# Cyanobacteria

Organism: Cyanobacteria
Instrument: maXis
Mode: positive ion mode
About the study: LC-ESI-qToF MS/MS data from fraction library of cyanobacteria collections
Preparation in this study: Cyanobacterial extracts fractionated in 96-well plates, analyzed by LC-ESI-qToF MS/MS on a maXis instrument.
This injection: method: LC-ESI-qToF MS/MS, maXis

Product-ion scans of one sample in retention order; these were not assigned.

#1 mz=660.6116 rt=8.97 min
strong (>30%): 335.293 351.288
medium (5-30%): 336.294 352.290 333.246
weak (<5%): 657.361 496.929 657.407 170.128 331.771 496.431 658.332 324.113 340.280 626.305 383.329 349.279 185.133

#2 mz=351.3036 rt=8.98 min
strong (>30%): 303.265 302.256 349.181 293.282
medium (5-30%): 100.076 109.101 149.023 295.199 333.273 259.206 335.292 179.162 310.310 231.171 297.155 155.922 196.223 304.267

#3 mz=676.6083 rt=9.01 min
strong (>30%): 351.284
medium (5-30%): 352.287 673.427 303.269 361.197 512.419 547.320 485.343 673.481 245.106
weak (<5%): 643.474 183.018 319.233 347.767 304.268 309.153 341.204 349.239

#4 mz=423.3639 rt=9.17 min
strong (>30%): 288.922 327.226 421.323 159.117 183.115 255.213 184.081 332.170 162.064 308.049 385.005 161.137 175.147 261.827 194.088 241.186 201.163 281.115

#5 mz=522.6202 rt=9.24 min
strong (>30%): 452.204 520.583 209.134 235.139 270.319 425.294 126.063 501.310 520.368 177.109 437.303 311.202 361.088 314.320 251.132 285.289 395.179 445.197

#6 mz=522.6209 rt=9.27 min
strong (>30%): 270.310 502.344 373.164 462.722 429.267 460.127 231.171 318.728 350.707 388.838 193.130 486.967 193.077 347.268 457.182 278.157 367.141 388.254

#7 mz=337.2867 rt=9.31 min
strong (>30%): 277.249 320.262 335.292 309.259 123.119 294.154 329.198 234.189 252.856 276.237 335.132 105.066 221.088 317.067 277.142 158.966 320.233 184.886

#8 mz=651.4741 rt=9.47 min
strong (>30%): 307.113 437.245 379.165 521.301 308.117 448.309 367.166
medium (5-30%): 161.123 235.105 337.109 522.323 649.443 226.953 212.160 142.161 265.962 527.747 399.156

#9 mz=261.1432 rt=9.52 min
strong (>30%): 243.181 130.997 228.813 180.994 241.152 144.156 102.864 191.981 196.965 213.938 129.999 258.873 163.125 223.069 153.067 259.284

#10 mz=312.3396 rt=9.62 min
strong (>30%): 135.043 242.279 184.781 131.072 269.150 267.175 232.285 116.886 213.083 297.258 285.188 310.279 269.875 248.728 310.202 310.251 310.305 232.890

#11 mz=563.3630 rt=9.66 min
strong (>30%): 226.947 362.921 288.914 561.380 430.912 466.536 515.328 311.272 543.863 198.873 158.969 540.018 304.161 95.081
medium (5-30%): 536.398 547.350 435.812 345.919

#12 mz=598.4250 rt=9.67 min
strong (>30%): 595.381 226.953 596.389 389.125 595.915
medium (5-30%): 221.228 287.191 596.058 133.023 188.099 158.961 187.101 463.960 596.592 351.147 523.361 578.474 379.919

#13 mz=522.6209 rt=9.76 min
strong (>30%): 520.573 184.887 320.871 519.305 161.128 482.904 226.959 519.859 268.226 401.342 271.315 422.404 329.231 165.090 327.197 519.564 173.095 270.284

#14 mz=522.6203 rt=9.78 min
strong (>30%): 270.311 185.130 226.953 519.351 237.099 184.886 320.861 435.179 492.069 520.635 482.689 271.313 483.380 505.063 507.409 289.005 422.219 520.362

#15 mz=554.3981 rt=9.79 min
strong (>30%): 551.349 188.101 345.248 166.092 552.386 265.962 226.947 477.356 379.918 123.110 181.120 543.385 552.304 352.895 482.256
medium (5-30%): 552.344 245.134 268.297

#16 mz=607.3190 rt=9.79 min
strong (>30%): 547.267 548.266 459.218
medium (5-30%): 461.231 460.220 447.220 496.569 549.270 605.275 578.248 533.248 221.932 506.255 157.104 176.881 518.267 579.291 605.482

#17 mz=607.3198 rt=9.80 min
strong (>30%): 547.269 548.273
medium (5-30%): 460.220 461.234 459.208 519.263 549.269 579.285 488.266 492.246 473.228 519.231 505.258 431.192 576.393 505.220 604.349 265.956

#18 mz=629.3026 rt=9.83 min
strong (>30%): 226.949 592.928 127.077 291.233 347.713 378.868 592.370 352.797 373.222 261.142 430.902 497.907 424.893 278.280 294.929 173.158 288.911 428.365

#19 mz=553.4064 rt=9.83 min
strong (>30%): 551.357 550.620 551.584 417.242 551.625 550.584
medium (5-30%): 214.151 352.902 543.877 193.155 551.875 512.742 111.113 420.879 432.833 221.109 270.847 528.000

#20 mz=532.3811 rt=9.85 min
strong (>30%): 226.947 453.791 276.149 529.358 522.368 467.241 324.801 145.059 448.757 530.821 521.867 530.383 530.853 463.767 158.961 334.041 394.803 530.319

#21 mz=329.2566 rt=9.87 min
strong (>30%): 286.279 327.392 263.124 288.282 113.130 188.167 190.905 327.242 217.881 201.071 253.113 261.136 287.303
medium (5-30%): 313.284 327.191 298.313 119.159 311.293

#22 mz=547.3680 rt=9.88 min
strong (>30%): 545.373 221.114 481.264 326.173 287.252 158.961 464.509 333.237 545.289 248.198 349.225 379.282 505.490 237.143 173.148 447.232 510.858 363.224

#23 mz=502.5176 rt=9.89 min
strong (>30%): 500.354 320.865 439.300 459.214 212.236 329.241 159.961 145.085 189.121 243.085 158.986 343.270 427.352 464.338 500.139 151.145 335.267 500.526

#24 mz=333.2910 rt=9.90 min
strong (>30%): 331.189 240.862 273.151 122.099 331.257 120.091 331.217 249.255 275.293 316.206 313.252 186.079 331.152 205.010 276.169 129.985 283.142 291.222

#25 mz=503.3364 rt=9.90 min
strong (>30%): 189.086 184.893 501.285 239.028 320.862 485.410 301.121 501.524 266.989 219.154 422.274 203.085 337.213 321.274 500.539 187.110 372.208 481.886

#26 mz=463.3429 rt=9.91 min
strong (>30%): 157.062 445.313 213.054 185.058 461.340 248.079 248.114 461.272 397.232
medium (5-30%): 250.035 427.295 424.977 382.222 403.239 173.061 214.064 446.322 147.070

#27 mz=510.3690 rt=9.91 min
strong (>30%): 508.580
medium (5-30%): 507.317 507.403 313.763 339.153 507.351 508.363 499.854 372.173 237.097 241.205 165.090 226.945 267.261 436.252 177.106 184.057 297.111

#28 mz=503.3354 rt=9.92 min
strong (>30%): 501.335 500.329 501.523 330.721 500.526 282.289 329.159 326.266 278.164 186.123
medium (5-30%): 252.155 165.091 233.078 373.265 372.208 150.134 235.129 333.114

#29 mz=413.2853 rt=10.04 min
strong (>30%): 410.474 411.473 397.347
medium (5-30%): 143.093 147.998 261.261 352.284 146.098 167.001 175.112 299.240 411.337 198.084 273.111 151.147 173.079 350.251 411.301

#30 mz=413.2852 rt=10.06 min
strong (>30%): 410.471 411.471 371.164
medium (5-30%): 201.022 223.152 411.297 256.191 135.112 243.175 410.689 185.127 131.085 157.104 339.302 343.250 368.831 385.262 395.454

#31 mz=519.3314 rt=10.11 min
strong (>30%): 270.314 516.511 271.315 440.983 253.042 517.378 232.079
medium (5-30%): 124.890 271.067 184.886 475.299 443.335 476.337 263.062 461.892 517.191 289.260 386.061

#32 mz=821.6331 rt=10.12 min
strong (>30%): 226.948 480.228 461.029 538.544 432.105 437.201 524.362 659.763 310.900 519.300 789.480 341.260 784.740 413.268 524.814 620.854 787.049 601.293

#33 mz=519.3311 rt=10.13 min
strong (>30%): 473.310 253.046 517.379 517.225 474.313 270.302 503.315 516.350 517.350 237.120 321.193 454.166 489.334 335.221 367.234 444.430 517.421 249.064

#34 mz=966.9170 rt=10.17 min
strong (>30%): 494.566 495.302 495.570
medium (5-30%): 496.304 226.949 496.575
weak (<5%): 505.320 581.196 280.893 449.251 218.925 215.108 471.947 521.792 265.966 576.332 281.046 547.164

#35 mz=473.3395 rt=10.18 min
strong (>30%): 361.192 417.255 305.129 418.259 249.068 250.076
medium (5-30%): 471.335 306.131 471.275 419.261 208.889 362.190 356.267 207.958 417.320 142.076 240.150 415.825

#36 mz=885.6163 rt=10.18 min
strong (>30%): 495.298 494.566 413.266 495.569
medium (5-30%): 496.304 414.268 226.953 496.574 497.312 410.471
weak (<5%): 431.266 883.720 218.916 158.971 230.926 209.808 189.839 634.862

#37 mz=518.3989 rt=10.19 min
strong (>30%): 473.319 361.195 362.195
medium (5-30%): 474.318 305.127 249.066 503.320 473.210 417.259 504.316 176.109 250.070 305.791 229.115 361.243 416.264 418.253 475.317

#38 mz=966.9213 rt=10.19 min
strong (>30%): 494.566 495.569 495.300
medium (5-30%): 496.573 226.952 496.304 556.848 497.311 493.547 135.118
weak (<5%): 158.966 301.235 413.256 350.793 496.388 447.898 641.554 229.048

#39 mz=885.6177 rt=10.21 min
strong (>30%): 494.565 495.567 495.300
medium (5-30%): 413.261 496.300 184.889 410.469 466.519 414.271 496.581 480.532 497.310 817.585 406.226 404.907 411.469 226.952 242.921

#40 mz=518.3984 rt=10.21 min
strong (>30%): 451.372 361.191 474.322 473.317 226.951 270.318 249.067 317.114
medium (5-30%): 515.370 452.377 419.330 227.947 503.306 306.153 516.254 199.997 268.295 349.177

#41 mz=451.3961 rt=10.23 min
strong (>30%): 413.263
medium (5-30%): 364.804 214.909 257.294 149.026 158.956 239.142 349.277 316.940 418.284 435.217 125.059 449.347 259.033 314.020 226.950 385.240 354.125

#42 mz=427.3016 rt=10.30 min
strong (>30%): 226.950 425.208 158.963 425.506 283.087 310.829
medium (5-30%): 151.113 421.938 362.923 385.179 200.957 237.068 301.241 417.229 425.324 151.145 411.370 144.001

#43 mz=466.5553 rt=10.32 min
strong (>30%): 427.280 428.284
medium (5-30%): 129.985 463.287 429.280 395.094 242.280 438.728 463.217 355.147 464.295 409.194 207.906 265.961 271.141 301.210 214.251 175.059

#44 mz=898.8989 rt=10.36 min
strong (>30%): 494.564 495.569
medium (5-30%): 496.578 226.952 430.915
weak (<5%): 497.575 652.573 494.293 143.005 764.762 405.076 381.397 541.062 364.297 427.277 499.288 496.291 206.991

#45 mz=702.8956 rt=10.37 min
strong (>30%): 226.951 430.913 362.929 701.393 158.962
medium (5-30%): 566.897 700.423 431.919 517.372 498.902 582.713 463.339 407.272 686.500 352.910 591.529 633.108 310.819

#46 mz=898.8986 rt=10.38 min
strong (>30%): 494.565 495.572
medium (5-30%): 427.284 226.948 158.964 495.689 497.570 494.728 425.487 660.796 608.881 359.147 490.417 543.281 481.546 894.476 253.107 420.881

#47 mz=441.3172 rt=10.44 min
strong (>30%): 439.282 309.273 200.207 315.312 303.133 226.944 399.331 315.100 439.487 260.264 344.428 358.155
medium (5-30%): 217.108 306.887 439.328 438.496 371.160 438.230

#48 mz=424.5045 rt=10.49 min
strong (>30%): 385.183 135.060 277.135 167.061 265.129 386.236 422.249 220.931 211.078 357.150 302.126 388.183 285.134 218.933 226.959 291.881 341.198 315.149

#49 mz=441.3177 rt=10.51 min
strong (>30%): 439.280
medium (5-30%): 315.155 226.951 437.239 251.883 137.133 257.147 439.204 439.146 322.059 158.966 361.190 311.950 353.841 125.962 371.160 288.921 331.669

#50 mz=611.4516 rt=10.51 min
strong (>30%): 200.953 609.390 608.662 320.879 430.992 228.130 268.853 607.874 567.360 264.167 239.970 341.123 214.061 406.843 418.776 419.310 529.322 283.252

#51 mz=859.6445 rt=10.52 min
strong (>30%): 441.297
medium (5-30%): 442.301 443.310 439.281 457.272 441.379 315.155 440.284 367.072
weak (<5%): 320.874 175.030 313.209 779.795 308.224 226.951 336.040 427.282 438.499

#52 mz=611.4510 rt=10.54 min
strong (>30%): 609.296 242.918 590.396 432.953 487.336 496.065 336.917 202.872 158.968 336.950 608.463 345.800 475.962 122.095 123.106 549.282 440.293 568.280

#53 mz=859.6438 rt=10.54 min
strong (>30%): 441.298
medium (5-30%): 442.302 443.304 439.281 362.928 315.158
weak (<5%): 226.953 440.286 444.270 459.303 444.302 482.309 244.929 592.797 204.952 440.505 287.336 294.936

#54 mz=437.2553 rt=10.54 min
strong (>30%): 184.888 317.943 322.878 369.154 279.190 337.103 434.732 346.785 185.887 265.174 435.118 93.067 434.321 435.230 174.142 300.982 195.126 315.150

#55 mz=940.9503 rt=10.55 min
strong (>30%): 522.597 523.600
medium (5-30%): 226.952 430.918 362.929 634.868 521.584 524.592 466.528 792.445 468.849 555.350 936.631 513.007 380.303 520.304 586.254 75.907

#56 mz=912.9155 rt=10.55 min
strong (>30%): 494.566 495.568
medium (5-30%): 226.951 910.669 909.643 509.318 522.602 427.278 717.144 592.961 298.876 646.872 568.892 263.117 673.885 487.820 531.243 752.348

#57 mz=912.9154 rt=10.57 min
strong (>30%): 494.565 495.568
medium (5-30%): 226.951 496.571 497.373 430.917 223.849 509.308 497.580 782.809
weak (<5%): 158.963 499.354 238.127 288.133 364.936 676.873 184.889 286.315

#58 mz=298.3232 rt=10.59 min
strong (>30%): 184.888 252.875 247.230 219.996 258.275 141.129
medium (5-30%): 280.302 296.168 206.966 296.291 221.989 259.992 261.039 154.049 196.977 240.214

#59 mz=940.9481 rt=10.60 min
strong (>30%): 522.598
medium (5-30%): 523.605 226.952 520.587 430.913 158.959 520.309 524.604 441.294 521.581 502.344 578.373 265.961 418.870 524.320
weak (<5%): 641.518 919.891 320.870

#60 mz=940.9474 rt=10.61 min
strong (>30%): 522.599
medium (5-30%): 523.601 524.607 226.953 441.300 634.890
weak (<5%): 566.887 430.910 400.805 498.888 466.536 265.966 575.319 786.826 158.968 230.986 524.695 702.852

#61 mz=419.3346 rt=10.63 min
strong (>30%): 149.023 127.147 167.033 150.025
medium (5-30%): 293.174 275.160 294.177 417.258 142.135 150.058 349.194 303.136 375.848 88.970 148.825 348.919 276.165 361.189

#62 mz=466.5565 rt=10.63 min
strong (>30%): 463.779 127.146 149.022 464.288 463.301 293.183 427.283 463.351 334.819 242.282 214.254 397.024 124.088 270.316 150.025 179.082 224.919 265.966

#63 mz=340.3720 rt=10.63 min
strong (>30%): 242.238 140.116 199.102 211.095 268.931 338.134 135.076 174.941 338.104 131.006 88.077 304.889

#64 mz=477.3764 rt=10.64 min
strong (>30%): 441.298 475.325 270.978 256.263 474.341 221.118
medium (5-30%): 439.800 154.904 223.129 228.271 333.150 230.922 461.361 251.175 362.655 371.186 150.095 352.658

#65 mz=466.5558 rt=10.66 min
strong (>30%): 149.022 242.281 463.783 463.284 150.039 127.148 427.271 325.245 434.262 118.935 154.029 168.977 210.994 214.250 243.286 296.243 340.179 435.906

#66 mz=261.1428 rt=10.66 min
strong (>30%): 259.288 259.115 151.108 174.930 107.964 221.002 206.093 188.979 243.876

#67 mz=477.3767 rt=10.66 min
strong (>30%): 441.297
medium (5-30%): 475.324 409.485 475.297 459.285 408.104 221.103 270.303 239.114 474.279 362.874 256.257 271.312 228.268 259.049 379.709 420.361 439.277

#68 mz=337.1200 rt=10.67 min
strong (>30%): 321.309 176.045 251.125 239.163 139.144 335.170 206.969 212.915 296.315 200.859 249.142

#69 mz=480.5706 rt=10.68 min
strong (>30%): 441.297
medium (5-30%): 442.300
weak (<5%): 443.302 188.107 258.258 172.817 181.069 207.189 441.521 376.207 466.363 458.232 478.165 213.057 242.285 259.725 309.364 343.089

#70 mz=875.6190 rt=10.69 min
strong (>30%): 457.270 458.275
medium (5-30%): 441.295 459.273 457.323 460.277 455.320 362.933 873.564 460.348 226.950
weak (<5%): 252.880 498.914 551.720 547.400 286.301 464.191 420.908

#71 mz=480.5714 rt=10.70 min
strong (>30%): 441.297 442.300
weak (<5%): 443.308 130.171 228.243 268.314 441.730 226.953 411.223 303.175 423.395 443.179 158.961 185.130 257.294 238.265 296.051 371.079

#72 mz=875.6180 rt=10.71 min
strong (>30%): 457.272
medium (5-30%): 458.275 459.270 226.952 441.296 460.283 455.312 388.846 442.300 265.959 490.465 454.306
weak (<5%): 362.925 456.845 634.885 158.978 200.955 204.002

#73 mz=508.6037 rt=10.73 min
strong (>30%): 441.298
medium (5-30%): 442.299 443.300
weak (<5%): 305.168 243.119 310.349 445.004 204.247 306.899 316.051 238.911 441.886 475.286 506.338 377.212 506.385 356.226 367.179

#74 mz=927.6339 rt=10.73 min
strong (>30%): 441.297
medium (5-30%): 508.582 442.300 443.302 509.588 509.287 859.588 226.950 861.598 510.587
weak (<5%): 389.278 444.786 444.321 521.363 442.356 509.168 457.169 507.146
